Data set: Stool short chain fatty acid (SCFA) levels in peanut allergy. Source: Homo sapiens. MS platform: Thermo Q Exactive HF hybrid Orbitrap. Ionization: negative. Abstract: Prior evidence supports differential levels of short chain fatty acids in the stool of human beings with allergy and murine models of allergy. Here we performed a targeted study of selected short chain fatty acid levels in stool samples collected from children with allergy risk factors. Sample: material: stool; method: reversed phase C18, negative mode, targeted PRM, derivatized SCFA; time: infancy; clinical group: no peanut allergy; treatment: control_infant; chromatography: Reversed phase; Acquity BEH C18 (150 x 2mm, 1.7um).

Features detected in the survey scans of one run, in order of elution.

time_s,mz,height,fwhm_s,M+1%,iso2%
476,235.9907,1.4e4,4,-,-
476,314.9246,9.2e3,15,-,-
476,242.0340,7.5e3,5,-,-
476,366.8881,6.9e3,10,-,-
476,321.0669,6.3e3,3,-,-
476,482.8783,6.0e3,7,-,-
476,186.9336,5.5e3,3,-,-
476,277.0471,2.4e4,3,-,-
476,173.9959,1.7e4,3,-,-
476,436.8780,1.5e4,64,-,-
476,223.0916,1.3e4,4,-,-
476,181.0159,1.0e4,3,-,-
476,286.0839,1.0e4,3,-,-
476,411.8556,6.9e3,31,-,-
476,168.9197,6.3e3,9,-,-
477,316.1982,8.3e3,3,-,-
477,469.2817,6.5e3,2,-,-
477,252.0128,6.1e3,2,-,-
477,254.9419,5.3e3,18,-,-
477,174.9957,1.8e4,3,-,-
477,184.0246,1.1e4,3,-,-
477,206.0070,9.0e3,4,-,-
477,339.9119,9.0e3,8,-,-
477,308.9075,6.0e3,5,-,-
477,326.1882,5.6e3,4,-,-
477,283.9298,5.3e3,12,-,-
477,199.8993,1.2e4,10,-,-
477,175.9928,8.1e3,2,-,-
477,168.9054,6.0e3,7,-,-
477,193.9319,6.0e3,11,-,-
477,174.9143,2.2e4,3,-,-
477,220.0727,1.3e4,4,-,-
477,447.1281,7.3e3,2,-,-
477,229.0719,7.1e3,7,-,-
477,235.9626,5.9e3,6,-,-
478,235.8616,1.5e4,7,-,-
478,180.9292,1.0e4,7,-,-
478,246.8866,6.9e3,29,-,-
478,284.9325,6.7e3,37,-,-
478,266.1151,6.5e3,4,-,-
